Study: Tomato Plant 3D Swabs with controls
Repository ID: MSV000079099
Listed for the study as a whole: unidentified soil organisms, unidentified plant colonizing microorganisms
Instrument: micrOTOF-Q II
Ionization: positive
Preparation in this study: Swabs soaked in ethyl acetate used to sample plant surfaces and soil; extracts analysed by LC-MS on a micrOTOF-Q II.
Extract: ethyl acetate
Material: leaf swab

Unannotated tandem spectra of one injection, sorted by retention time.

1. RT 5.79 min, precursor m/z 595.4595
mz | 136.1407 | 150.1618 | 164.1789 | 313.2597 | 441.3137 | 442.3214 | 479.3830 | 497.3864 | 498.3884 | 499.3934 | 591.5400 | 592.5268 | 593.5192
Abundance | 6 | 4 | 6 | 6 | 15 | 4 | 4 | 100 | 23 | 7 | 4 | 7 | 12

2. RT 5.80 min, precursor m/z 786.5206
mz | 277.2229 | 295.2279 | 300.2251 | 305.2159 | 323.2318 | 346.2496 | 379.3084 | 397.3214 | 401.2825 | 407.3732 | 462.3105 | 481.3897 | 545.4793 | 593.5479 | 615.5262 | 675.5617 | 705.6931 | 706.6914 | 719.6282 | 726.6474 | 727.6870 | 728.6912
Abundance | 13 | 11 | 23 | 27 | 13 | 11 | 12 | 11 | 11 | 12 | 13 | 14 | 14 | 14 | 29 | 18 | 28 | 12 | 14 | 11 | 100 | 36

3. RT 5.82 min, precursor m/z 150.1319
mz | 120.1087 | 134.1262 | 135.1348 | 136.1377
Abundance | 6 | 23 | 100 | 9

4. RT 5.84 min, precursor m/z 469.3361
mz | 171.0436 | 262.2339 | 288.2687 | 329.2470 | 330.2586 | 352.0190 | 466.4894 | 467.1941 | 467.4820
Abundance | 14 | 22 | 15 | 100 | 14 | 20 | 12 | 20 | 87

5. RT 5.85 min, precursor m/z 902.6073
mz | 285.1787 | 296.2318 | 303.1926 | 314.2453 | 321.2072 | 324.2319 | 331.1894 | 342.2459 | 349.2070 | 360.2621 | 370.2496 | 388.2628 | 406.2743 | 423.2914 | 670.5729 | 730.6116 | 782.7231 | 841.7463 | 842.7617 | 843.7606 | 845.7316 | 900.7836
Abundance | 26 | 28 | 48 | 48 | 26 | 32 | 37 | 56 | 71 | 31 | 28 | 36 | 39 | 26 | 48 | 41 | 51 | 27 | 100 | 59 | 43 | 51

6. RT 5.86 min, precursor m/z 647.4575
mz | 150.1606 | 243.1349 | 274.2194 | 294.2480 | 305.3769 | 405.2769 | 423.2898 | 424.3084 | 434.4174 | 469.4426 | 490.2509 | 496.4814 | 497.3710 | 517.4210 | 535.4386 | 536.4448 | 537.4368 | 587.5459 | 607.6223 | 626.3608 | 644.5793 | 645.6130
Abundance | 32 | 26 | 25 | 22 | 24 | 18 | 60 | 16 | 34 | 45 | 25 | 24 | 22 | 22 | 100 | 50 | 20 | 25 | 18 | 18 | 18 | 28

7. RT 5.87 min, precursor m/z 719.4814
mz | 193.1326 | 221.1320 | 247.1151 | 249.1330 | 265.1334 | 267.1497 | 285.1645 | 341.2346 | 437.3079 | 493.3843 | 495.3306 | 533.3842 | 549.4554 | 605.5377 | 607.4761 | 608.4892 | 609.4996 | 658.6131 | 659.5889 | 660.5877 | 661.6090 | 662.6270
Abundance | 17 | 29 | 22 | 48 | 30 | 100 | 32 | 19 | 20 | 21 | 22 | 18 | 28 | 22 | 52 | 26 | 45 | 29 | 18 | 33 | 62 | 25

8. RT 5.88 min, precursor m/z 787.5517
mz | 150.1623 | 259.2023 | 260.1938 | 277.2163 | 278.2146 | 305.2191 | 417.3609 | 481.4026 | 485.4355 | 504.3893 | 545.4648 | 554.4777 | 593.5556 | 615.5367 | 675.5707 | 705.6994 | 706.6987 | 726.6514 | 727.6834 | 728.6836 | 729.6849 | 785.7118
Abundance | 27 | 14 | 11 | 38 | 14 | 100 | 10 | 15 | 15 | 10 | 11 | 12 | 32 | 24 | 10 | 54 | 19 | 11 | 80 | 88 | 19 | 20

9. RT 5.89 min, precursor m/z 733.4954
mz | 150.1531 | 269.1650 | 348.2581 | 376.2640 | 380.2770 | 409.3033 | 449.3091 | 465.3599 | 492.4357 | 493.4332 | 510.3679 | 520.4341 | 561.4665 | 562.4879 | 621.4948 | 622.5193 | 623.5334 | 673.6074 | 674.6448 | 675.6175 | 678.6028 | 731.7156
Abundance | 15 | 14 | 15 | 19 | 22 | 15 | 22 | 14 | 34 | 14 | 33 | 17 | 25 | 14 | 51 | 100 | 44 | 21 | 15 | 18 | 13 | 40

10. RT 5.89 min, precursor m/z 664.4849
mz | 150.1639 | 260.1842 | 278.2015 | 306.2034 | 324.2158 | 334.2733 | 372.3288 | 380.2886 | 381.2955 | 390.3517 | 436.3701 | 438.3481 | 440.3264 | 492.4318 | 510.4560 | 548.5153 | 550.4901 | 551.4843 | 552.4714 | 553.4766 | 661.6184 | 662.6407
Abundance | 10 | 11 | 30 | 11 | 19 | 17 | 10 | 24 | 10 | 13 | 12 | 18 | 13 | 18 | 11 | 10 | 34 | 20 | 100 | 29 | 13 | 78

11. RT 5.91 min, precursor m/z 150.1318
mz | 120.1367 | 134.1571 | 135.1651 | 136.1678
Abundance | 4 | 24 | 100 | 12

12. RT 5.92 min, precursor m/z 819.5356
mz | 259.2151 | 277.2310 | 283.2417 | 287.2235 | 293.3038 | 305.2408 | 323.2582 | 379.3460 | 587.6154 | 588.6213 | 643.7013 | 644.7004 | 647.6633 | 699.7892 | 700.7891 | 756.8741 | 757.8815 | 759.8408 | 760.8459 | 761.8541 | 816.9212 | 817.9278
Abundance | 52 | 35 | 18 | 36 | 17 | 52 | 91 | 19 | 34 | 20 | 18 | 38 | 23 | 25 | 22 | 41 | 38 | 82 | 44 | 30 | 100 | 63

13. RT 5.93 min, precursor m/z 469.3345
mz | 329.3217 | 373.4386 | 430.5061
Abundance | 100 | 30 | 28

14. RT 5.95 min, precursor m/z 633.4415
mz | 150.1943 | 365.3443 | 393.3659 | 403.4275 | 409.3688 | 410.3699 | 411.3816 | 447.4407 | 449.4503 | 465.4465 | 497.5869 | 498.5889 | 499.5827 | 521.5358 | 522.5466 | 523.5563 | 524.5588 | 525.5603 | 577.6251 | 579.6428 | 580.6476
Abundance | 4 | 3 | 7 | 3 | 19 | 3 | 18 | 4 | 7 | 8 | 11 | 4 | 4 | 89 | 23 | 100 | 27 | 4 | 11 | 8 | 4

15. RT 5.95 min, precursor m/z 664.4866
mz | 150.1935 | 260.2365 | 280.2834 | 308.2485 | 335.3558 | 336.3319 | 362.3731 | 380.3681 | 390.4330 | 394.3988 | 400.4401 | 440.4189 | 492.5358 | 506.5819 | 507.5836 | 508.5795 | 550.6091 | 552.5966 | 553.5991 | 602.7128 | 661.7508 | 662.7776
Abundance | 31 | 29 | 25 | 30 | 41 | 35 | 28 | 49 | 37 | 63 | 26 | 47 | 25 | 66 | 29 | 26 | 38 | 63 | 86 | 25 | 49 | 100

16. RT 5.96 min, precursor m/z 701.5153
mz | 306.2680 | 376.3488 | 431.4343 | 436.4572 | 438.4734 | 459.5157 | 482.4831 | 515.6008 | 516.5814 | 521.5287 | 589.6375 | 590.6418 | 594.6602 | 633.7086 | 635.7289 | 640.7309 | 641.7332 | 645.7353 | 698.2883 | 698.7922 | 699.2966 | 699.7933
Abundance | 27 | 29 | 26 | 23 | 23 | 27 | 36 | 28 | 20 | 27 | 57 | 31 | 59 | 44 | 62 | 32 | 18 | 22 | 21 | 77 | 100 | 77

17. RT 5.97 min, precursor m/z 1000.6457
mz | 306.3245 | 324.3361 | 334.3298 | 340.3471 | 352.3478 | 358.3630 | 362.3409 | 368.3564 | 380.3555 | 386.3690 | 398.3753 | 399.3767 | 404.3873 | 426.3844 | 444.3987 | 708.7655 | 822.9380 | 882.9935 | 941.0214 | 942.0416 | 943.0514 | 944.0558
Abundance | 23 | 24 | 34 | 29 | 32 | 60 | 27 | 24 | 33 | 24 | 60 | 25 | 45 | 37 | 55 | 38 | 24 | 24 | 100 | 97 | 79 | 34

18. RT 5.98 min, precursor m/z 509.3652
mz | 271.8890 | 285.2355 | 286.2442 | 323.3469 | 324.3476 | 329.3424 | 397.1923 | 397.4095 | 398.4167 | 399.4097 | 469.5436 | 470.5766 | 506.7104
Abundance | 6 | 53 | 9 | 4 | 11 | 6 | 6 | 100 | 37 | 8 | 39 | 9 | 6

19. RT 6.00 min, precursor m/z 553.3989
mz | 263.3182 | 313.3232 | 314.3269 | 315.3212
Abundance | 6 | 100 | 18 | 6

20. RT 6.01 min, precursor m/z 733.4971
mz | 187.1603 | 207.2007 | 233.1891 | 261.1945 | 279.2120 | 280.2184 | 297.2351 | 353.3146 | 449.4164 | 505.5043 | 561.5894 | 562.5903 | 617.6757 | 618.6779 | 621.6348 | 622.6505 | 623.6518 | 673.7614 | 674.7666 | 675.7830 | 730.8424 | 731.8553
Abundance | 11 | 10 | 15 | 45 | 75 | 18 | 27 | 14 | 18 | 14 | 60 | 21 | 11 | 14 | 29 | 16 | 12 | 100 | 53 | 11 | 41 | 22

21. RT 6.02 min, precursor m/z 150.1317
mz | 120.1334 | 134.1558 | 135.1652 | 136.1693
Abundance | 9 | 35 | 100 | 10

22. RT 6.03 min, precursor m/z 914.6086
mz | 296.2920 | 305.3233 | 308.2932 | 314.3149 | 326.3187 | 331.3338 | 332.3323 | 342.3127 | 360.3445 | 372.3402 | 378.3587 | 624.6963 | 682.7264 | 684.7536 | 742.7762 | 744.7974 | 794.9055 | 795.9024 | 796.9241 | 854.9496 | 856.9706 | 857.9678
Abundance | 38 | 33 | 32 | 39 | 57 | 33 | 55 | 47 | 58 | 43 | 40 | 37 | 41 | 57 | 34 | 57 | 43 | 37 | 36 | 62 | 100 | 59

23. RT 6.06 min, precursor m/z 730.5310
mz | 233.1933 | 251.2104 | 261.1948 | 279.2101 | 294.2654 | 295.2671 | 297.2322 | 391.4574 | 392.4605 | 417.4816 | 449.4092 | 477.5284 | 478.5327 | 487.4716 | 561.5876 | 616.6760 | 618.6692 | 621.6449 | 673.7645 | 674.7582 | 727.8307 | 728.8410
Abundance | 10 | 30 | 17 | 100 | 46 | 11 | 35 | 33 | 12 | 24 | 17 | 30 | 18 | 13 | 44 | 18 | 26 | 15 | 60 | 20 | 35 | 24

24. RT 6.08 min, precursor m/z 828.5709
mz | 260.2806 | 270.2685 | 288.2910 | 300.2916 | 306.3074 | 334.3168 | 374.3270 | 486.4990 | 544.5247 | 546.5464 | 598.6702 | 656.7020 | 657.7032 | 658.7198 | 659.7184 | 710.8441 | 716.7556 | 718.7672 | 768.8766 | 769.8835 | 770.8933 | 771.8989
Abundance | 25 | 20 | 26 | 14 | 30 | 48 | 30 | 33 | 22 | 20 | 40 | 45 | 21 | 39 | 18 | 25 | 18 | 17 | 70 | 29 | 100 | 40

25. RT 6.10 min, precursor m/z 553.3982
mz | 263.3149 | 313.3196 | 314.3241 | 315.3199
Abundance | 5 | 100 | 14 | 5

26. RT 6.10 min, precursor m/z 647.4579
mz | 286.2704 | 304.2882 | 405.3702 | 423.3842 | 424.3864 | 461.4522 | 479.4720 | 535.5586 | 536.5620 | 537.5689 | 591.6461 | 592.6437
Abundance | 6 | 5 | 5 | 21 | 4 | 4 | 4 | 100 | 33 | 11 | 7 | 3

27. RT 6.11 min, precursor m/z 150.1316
mz | 120.1344 | 134.1569 | 135.1644 | 136.1672
Abundance | 3 | 18 | 100 | 12

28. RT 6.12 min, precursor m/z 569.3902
mz | 184.2188 | 329.3149 | 401.3680 | 566.6194 | 566.8081 | 567.6421
Abundance | 57 | 40 | 83 | 50 | 100 | 67

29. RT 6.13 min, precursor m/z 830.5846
mz | 242.2619 | 260.2812 | 277.2301 | 288.2877 | 295.2497 | 306.3052 | 316.2945 | 334.3116 | 486.4961 | 546.5444 | 598.6674 | 599.6707 | 656.7004 | 658.7181 | 659.7203 | 710.8423 | 718.7684 | 768.8747 | 769.8863 | 770.8931 | 771.8947 | 828.9266
Abundance | 23 | 21 | 18 | 31 | 21 | 20 | 23 | 49 | 37 | 21 | 47 | 19 | 19 | 52 | 20 | 29 | 25 | 20 | 16 | 100 | 48 | 49

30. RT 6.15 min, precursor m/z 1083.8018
mz | 263.3131 | 313.3192 | 314.3228 | 315.3253 | 553.6323 | 554.6379 | 555.6404 | 649.7378
Abundance | 4 | 100 | 17 | 4 | 83 | 41 | 9 | 3

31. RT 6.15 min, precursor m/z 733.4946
mz | 207.1968 | 219.1632 | 221.1775 | 250.2613 | 279.2083 | 280.2129 | 293.3006 | 294.2690 | 297.2228 | 305.3106 | 361.3926 | 391.4478 | 449.4158 | 477.5247 | 478.5251 | 561.5895 | 619.6713 | 621.6345 | 673.7543 | 674.7617 | 730.8375 | 731.8430
Abundance | 24 | 23 | 33 | 26 | 100 | 30 | 90 | 57 | 49 | 25 | 29 | 66 | 30 | 49 | 27 | 30 | 30 | 46 | 87 | 51 | 86 | 71

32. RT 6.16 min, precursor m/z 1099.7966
mz | 212.2051 | 227.0540 | 263.3195 | 313.3184 | 314.3250 | 331.0182 | 360.3510 | 419.4023 | 443.4217 | 460.4246 | 461.4216 | 553.6293 | 554.6387 | 555.6254 | 569.6399 | 647.7192 | 649.7686 | 808.8375 | 870.9378 | 1041.1049 | 1042.1449 | 1045.1897
Abundance | 11 | 8 | 6 | 67 | 6 | 5 | 5 | 5 | 6 | 5 | 5 | 100 | 16 | 11 | 6 | 7 | 5 | 5 | 5 | 9 | 12 | 5

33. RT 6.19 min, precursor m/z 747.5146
mz | 187.1556 | 205.1742 | 233.1820 | 251.2000 | 252.2025 | 269.2168 | 308.2787 | 403.3786 | 460.4594 | 463.4246 | 515.5493 | 572.6322 | 575.5968 | 576.6030 | 627.7221 | 635.6416 | 684.8073 | 685.8107 | 687.7706 | 688.7769 | 744.8520 | 745.8556
Abundance | 18 | 21 | 23 | 84 | 12 | 76 | 12 | 27 | 15 | 20 | 32 | 26 | 52 | 18 | 22 | 28 | 23 | 16 | 100 | 54 | 71 | 49

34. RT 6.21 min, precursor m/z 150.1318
mz | 120.1329 | 122.1444 | 134.1526 | 135.1618 | 136.1662
Abundance | 5 | 3 | 26 | 100 | 16

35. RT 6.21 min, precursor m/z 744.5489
mz | 205.1718 | 233.1806 | 251.1990 | 269.2158 | 308.2800 | 403.3769 | 460.4576 | 463.4243 | 489.5221 | 515.5465 | 572.6288 | 573.6316 | 575.5966 | 627.7215 | 630.6582 | 632.6761 | 635.6426 | 684.8048 | 685.8043 | 687.7690 | 688.7714 | 742.8369
Abundance | 18 | 26 | 69 | 74 | 35 | 25 | 47 | 17 | 14 | 40 | 75 | 24 | 58 | 25 | 19 | 44 | 31 | 88 | 42 | 100 | 19 | 48

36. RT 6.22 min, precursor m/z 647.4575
mz | 137.1162 | 165.1268 | 193.1323 | 211.1521 | 213.1643 | 311.2103 | 363.3317 | 364.3347 | 365.3407 | 423.3788 | 424.3775 | 474.4945 | 475.5016 | 476.5037 | 477.5116 | 535.5491 | 536.5510 | 537.5649 | 587.6740 | 588.6805 | 589.6882 | 590.7051
Abundance | 5 | 5 | 7 | 19 | 5 | 6 | 21 | 6 | 5 | 33 | 7 | 19 | 51 | 14 | 10 | 100 | 34 | 15 | 53 | 17 | 13 | 6

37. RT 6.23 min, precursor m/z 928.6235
mz | 280.2926 | 298.3048 | 308.2948 | 321.3155 | 326.3118 | 344.3325 | 349.3197 | 354.3196 | 372.3374 | 390.3557 | 451.4305 | 524.5190 | 563.6078 | 584.5646 | 636.6919 | 696.7336 | 756.7763 | 757.8096 | 808.9095 | 868.9589 | 869.9794 | 870.9898
Abundance | 25 | 22 | 26 | 19 | 53 | 36 | 18 | 26 | 48 | 43 | 21 | 20 | 20 | 23 | 23 | 33 | 32 | 18 | 29 | 66 | 100 | 35

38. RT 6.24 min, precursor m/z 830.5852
mz | 150.1922 | 231.2066 | 259.2113 | 270.2645 | 277.2241 | 288.2772 | 295.2418 | 306.2989 | 316.2898 | 332.2871 | 334.3059 | 337.2711 | 486.4837 | 587.6445 | 598.6567 | 658.7043 | 710.8187 | 718.7592 | 768.8564 | 770.8775 | 773.8474 | 828.9083
Abundance | 27 | 20 | 36 | 22 | 49 | 26 | 100 | 23 | 21 | 29 | 49 | 21 | 20 | 22 | 20 | 35 | 28 | 28 | 30 | 83 | 21 | 47

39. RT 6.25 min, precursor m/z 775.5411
mz | 150.1919 | 151.1958 | 335.3647 | 363.3121 | 391.4421 | 421.3261 | 477.4095 | 495.4316 | 533.4931 | 534.5110 | 551.5136 | 552.5121 | 589.5800 | 645.6685 | 646.6730 | 663.6879 | 664.6898 | 665.6863 | 702.7638 | 771.8947 | 772.8986 | 773.9039
Abundance | 30 | 5 | 7 | 6 | 6 | 11 | 13 | 6 | 30 | 8 | 35 | 7 | 7 | 19 | 8 | 100 | 36 | 9 | 6 | 7 | 8 | 6

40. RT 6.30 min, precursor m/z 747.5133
mz | 205.1295 | 233.1320 | 251.1450 | 252.1460 | 269.1589 | 319.2561 | 381.3024 | 403.2945 | 460.3564 | 463.3251 | 572.5066 | 575.4722 | 576.4748 | 632.5424 | 635.5042 | 684.6597 | 685.6587 | 687.6193 | 688.6302 | 689.6253 | 744.6898 | 745.6937
Abundance | 17 | 15 | 100 | 13 | 19 | 6 | 6 | 6 | 6 | 9 | 8 | 19 | 7 | 9 | 8 | 8 | 7 | 33 | 17 | 5 | 45 | 31

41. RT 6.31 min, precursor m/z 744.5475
mz | 161.1299 | 205.1301 | 223.1422 | 233.1308 | 251.1451 | 252.1462 | 269.1576 | 308.2148 | 460.3554 | 463.3245 | 515.4372 | 570.4913 | 572.5009 | 575.4721 | 632.5386 | 635.5011 | 682.6356 | 684.6549 | 685.6627 | 687.6153 | 688.6246 | 742.6738
Abundance | 6 | 20 | 7 | 10 | 100 | 6 | 15 | 6 | 14 | 8 | 7 | 7 | 14 | 22 | 16 | 9 | 8 | 17 | 6 | 33 | 9 | 18

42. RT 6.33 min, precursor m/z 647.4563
mz | 150.1528 | 211.1005 | 305.2329 | 322.2308 | 329.2080 | 363.2557 | 364.2634 | 378.3475 | 407.2715 | 423.2806 | 424.2953 | 475.3969 | 477.4211 | 535.4404 | 536.4468 | 537.4339 | 585.5904 | 587.5469 | 588.5381 | 609.5417 | 644.6252 | 645.6097
Abundance | 49 | 46 | 34 | 37 | 24 | 30 | 24 | 41 | 26 | 67 | 25 | 40 | 39 | 100 | 71 | 47 | 33 | 96 | 24 | 37 | 28 | 32

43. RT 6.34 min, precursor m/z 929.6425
mz | 303.2375 | 309.2273 | 321.2473 | 326.2454 | 331.2274 | 344.2580 | 349.2519 | 372.2567 | 390.2681 | 391.2747 | 433.3850 | 451.3264 | 563.4835 | 658.6296 | 661.6059 | 662.6057 | 675.6218 | 809.7551 | 810.7754 | 847.8146 | 869.7968 | 870.7997
Abundance | 22 | 18 | 34 | 49 | 18 | 38 | 20 | 50 | 35 | 20 | 41 | 37 | 45 | 27 | 51 | 22 | 27 | 37 | 24 | 27 | 100 | 50

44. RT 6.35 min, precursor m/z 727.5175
mz | 601.5652 | 658.6357 | 659.6419 | 660.6373 | 661.5992 | 662.6025 | 666.6631 | 724.9800 | 725.3129
Abundance | 4 | 25 | 10 | 3 | 100 | 23 | 3 | 3 | 4

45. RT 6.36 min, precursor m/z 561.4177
mz | 270.1970 | 339.2480 | 381.3429 | 382.3441 | 449.3816 | 451.3933 | 452.3918 | 493.4796 | 494.5108 | 554.4672 | 558.5964 | 559.5076
Abundance | 11 | 22 | 22 | 9 | 33 | 100 | 9 | 20 | 18 | 11 | 12 | 25

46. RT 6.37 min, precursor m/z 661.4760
mz | 161.0606 | 179.0721 | 189.0567 | 207.0667 | 225.0779 | 226.0809 | 377.1926 | 378.1956 | 434.2484 | 437.2138 | 489.3168 | 490.3170 | 491.3225 | 546.3728 | 547.3770 | 549.3373 | 550.3400 | 601.4407 | 602.4449 | 603.4506 | 658.4988 | 659.5031
Abundance | 8 | 13 | 5 | 20 | 80 | 9 | 33 | 9 | 11 | 17 | 56 | 19 | 5 | 32 | 15 | 83 | 26 | 78 | 32 | 6 | 100 | 64

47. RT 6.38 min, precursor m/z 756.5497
mz | 228.1401 | 246.1511 | 256.1332 | 274.1441 | 292.1547 | 302.1394 | 320.1503 | 321.1531 | 360.1407 | 472.2615 | 473.2672 | 501.3154 | 532.2831 | 584.3877 | 585.3882 | 644.4080 | 645.4111 | 696.5110 | 697.5153 | 698.5217 | 753.4644 | 754.4692
Abundance | 8 | 14 | 27 | 27 | 9 | 21 | 59 | 11 | 22 | 71 | 18 | 15 | 13 | 78 | 36 | 47 | 22 | 100 | 37 | 10 | 12 | 9

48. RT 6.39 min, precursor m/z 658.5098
mz | 135.0814 | 161.0577 | 179.0701 | 197.0796 | 207.0678 | 225.0761 | 265.0684 | 293.1679 | 337.2029 | 377.1908 | 434.2488 | 435.2541 | 437.2057 | 489.3158 | 544.3596 | 546.3699 | 547.3759 | 549.3348 | 550.3441 | 601.4391 | 602.4453 | 656.4859
Abundance | 6 | 8 | 8 | 9 | 16 | 100 | 9 | 12 | 10 | 22 | 17 | 7 | 18 | 42 | 24 | 47 | 20 | 81 | 21 | 73 | 7 | 27

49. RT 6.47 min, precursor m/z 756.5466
mz | 150.1277 | 246.1558 | 247.1421 | 256.1342 | 274.1402 | 320.1513 | 360.1417 | 420.1532 | 472.2654 | 473.2691 | 532.2853 | 535.3239 | 584.3892 | 585.3915 | 644.4058 | 645.4092 | 647.4487 | 696.5194 | 697.5179 | 698.5234 | 753.4694 | 754.4728
Abundance | 56 | 20 | 13 | 28 | 40 | 61 | 34 | 20 | 84 | 29 | 39 | 18 | 95 | 34 | 95 | 46 | 28 | 100 | 56 | 14 | 23 | 15

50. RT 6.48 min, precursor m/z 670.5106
mz | 316.1216 | 334.1261 | 428.2395 | 446.2479 | 447.2528 | 558.3738 | 559.3772 | 560.3804
Abundance | 3 | 14 | 7 | 54 | 12 | 100 | 38 | 7

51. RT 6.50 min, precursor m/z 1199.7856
mz | 150.1302 | 219.1754 | 259.1730 | 563.2242 | 620.2930 | 670.5018 | 671.4880 | 898.5721 | 899.5999 | 900.6083 | 901.6051 | 921.5757 | 922.5903 | 923.5919 | 924.6074 | 1025.6014 | 1038.0823 | 1047.3448 | 1087.7384 | 1143.8385 | 1196.7351 | 1197.7550
Abundance | 12 | 58 | 17 | 10 | 8 | 19 | 10 | 9 | 27 | 12 | 7 | 100 | 43 | 15 | 10 | 6 | 11 | 11 | 15 | 7 | 11 | 47

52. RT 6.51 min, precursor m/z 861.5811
mz | 212.1198 | 265.1068 | 275.0905 | 287.0911 | 293.1064 | 305.1066 | 311.1118 | 315.0918 | 333.0974 | 335.2225 | 351.1067 | 352.1128 | 577.2980 | 689.4141 | 690.4290 | 691.4297 | 801.5451 | 802.5533 | 803.5546 | 804.5579 | 858.6054 | 859.6138
Abundance | 79 | 22 | 22 | 42 | 40 | 26 | 32 | 23 | 43 | 24 | 51 | 22 | 29 | 75 | 25 | 38 | 100 | 58 | 49 | 24 | 33 | 34

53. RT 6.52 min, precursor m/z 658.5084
mz | 150.1262 | 179.0672 | 207.0695 | 212.1158 | 225.0791 | 297.1878 | 325.0765 | 377.1968 | 432.2410 | 437.2068 | 489.3179 | 544.3537 | 546.3696 | 547.3762 | 549.3347 | 550.3501 | 601.4426 | 601.8226 | 602.4268 | 655.3653 | 656.4784
Abundance | 17 | 25 | 32 | 24 | 65 | 15 | 14 | 64 | 11 | 15 | 27 | 37 | 26 | 25 | 100 | 15 | 67 | 16 | 23 | 14 | 40

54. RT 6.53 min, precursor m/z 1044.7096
mz | 322.1866 | 340.1886 | 350.1773 | 358.2045 | 368.1842 | 375.1467 | 386.1905 | 414.1856 | 421.2400 | 432.1956 | 450.2083 | 575.4219 | 640.3738 | 700.4028 | 752.5089 | 753.4950 | 812.5163 | 864.6415 | 872.5524 | 984.6689 | 985.6837 | 1042.6765
Abundance | 42 | 76 | 37 | 32 | 67 | 33 | 53 | 55 | 31 | 49 | 33 | 41 | 35 | 35 | 51 | 39 | 39 | 32 | 39 | 100 | 38 | 32

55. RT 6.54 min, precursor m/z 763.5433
mz | 195.0914 | 212.1208 | 213.1189 | 265.1066 | 304.1400 | 423.2003 | 495.2177 | 520.3641 | 535.3190 | 536.3422 | 537.2563 | 607.3585 | 647.4413 | 648.4468 | 649.4357 | 651.4045 | 700.5201 | 759.5697 | 760.5707 | 761.5349
Abundance | 7 | 100 | 15 | 10 | 4 | 5 | 6 | 3 | 7 | 7 | 5 | 4 | 14 | 12 | 9 | 9 | 4 | 21 | 52 | 30

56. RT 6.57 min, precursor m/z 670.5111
mz | 316.1149 | 334.1277 | 428.2365 | 446.2534 | 447.2566 | 558.3765 | 559.3811 | 560.3875 | 667.4501
Abundance | 5 | 19 | 8 | 52 | 15 | 100 | 40 | 7 | 4

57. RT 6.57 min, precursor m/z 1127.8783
mz | 463.3032 | 575.4274 | 576.4302 | 577.4366
Abundance | 12 | 100 | 29 | 6

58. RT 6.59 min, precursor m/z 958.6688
mz | 285.1137 | 296.1667 | 303.1257 | 321.1331 | 324.1642 | 331.1169 | 342.1682 | 349.1266 | 367.1404 | 388.1754 | 406.1849 | 614.3722 | 726.4894 | 786.5160 | 838.6114 | 896.6204 | 898.6400 | 899.6376 | 901.6010 | 902.6043 | 956.6440 | 958.6571
Abundance | 16 | 15 | 24 | 15 | 15 | 26 | 15 | 59 | 18 | 14 | 28 | 21 | 35 | 18 | 14 | 14 | 38 | 26 | 27 | 16 | 24 | 100

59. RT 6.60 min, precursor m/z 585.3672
mz | 139.0795 | 191.1792 | 253.1216 | 282.1729 | 313.1768 | 341.2144 | 342.2514 | 345.1503 | 362.1831 | 363.1887 | 418.2504 | 419.2446 | 474.3099 | 475.3109 | 476.3051 | 527.4156 | 529.4417 | 530.3784 | 531.3743 | 569.3735 | 581.6947 | 582.4183
Abundance | 9 | 7 | 8 | 9 | 25 | 10 | 11 | 8 | 27 | 15 | 33 | 11 | 100 | 38 | 9 | 11 | 9 | 26 | 11 | 8 | 7 | 8

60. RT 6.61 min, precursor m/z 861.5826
mz | 245.0825 | 247.1019 | 265.1078 | 287.0929 | 293.1697 | 309.1004 | 311.1132 | 333.1019 | 335.2168 | 391.2793 | 631.4062 | 689.4274 | 690.4313 | 691.4327 | 749.4393 | 801.5467 | 802.5508 | 803.5651 | 804.5616 | 858.6027 | 859.6226 | 861.5763
Abundance | 12 | 14 | 21 | 16 | 21 | 12 | 37 | 13 | 13 | 17 | 18 | 18 | 12 | 23 | 17 | 51 | 20 | 33 | 13 | 16 | 32 | 100

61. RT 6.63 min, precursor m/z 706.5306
mz | 150.1288 | 260.1293 | 288.1252 | 306.1415 | 334.2017 | 336.2184 | 362.1898 | 390.1924 | 418.2505 | 432.3052 | 436.2722 | 446.3171 | 474.3177 | 482.2794 | 483.2776 | 492.3313 | 538.3372 | 548.3882 | 550.4019 | 594.4001 | 595.4089 | 706.5240
Abundance | 50 | 15 | 12 | 10 | 10 | 9 | 34 | 10 | 11 | 12 | 11 | 16 | 25 | 25 | 10 | 10 | 12 | 21 | 13 | 57 | 22 | 100

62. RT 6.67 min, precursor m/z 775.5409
mz | 195.1104 | 267.0896 | 285.1027 | 335.2249 | 391.2902 | 477.2093 | 493.2801 | 495.2222 | 533.2707 | 551.2820 | 552.2893 | 590.3389 | 605.4037 | 607.3488 | 663.4076 | 664.4154 | 665.4188 | 666.4426 | 717.5267 | 719.4769 | 720.4709 | 775.5344
Abundance | 2 | 7 | 5 | 2 | 2 | 2 | 2 | 2 | 3 | 10 | 5 | 2 | 2 | 4 | 27 | 14 | 3 | 2 | 4 | 5 | 2 | 100

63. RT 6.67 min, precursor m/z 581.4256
mz | 136.1118 | 180.0985 | 227.9611 | 263.2066 | 291.2409 | 313.1840 | 314.1902 | 315.1856 | 340.2024 | 341.2159 | 342.2143 | 343.2173 | 466.3022 | 538.4518 | 577.4393 | 578.4429 | 578.6622 | 579.4429 | 579.6595 | 581.4316
Abundance | 6 | 13 | 6 | 6 | 7 | 100 | 28 | 10 | 8 | 75 | 9 | 7 | 5 | 5 | 10 | 17 | 22 | 18 | 19 | 49
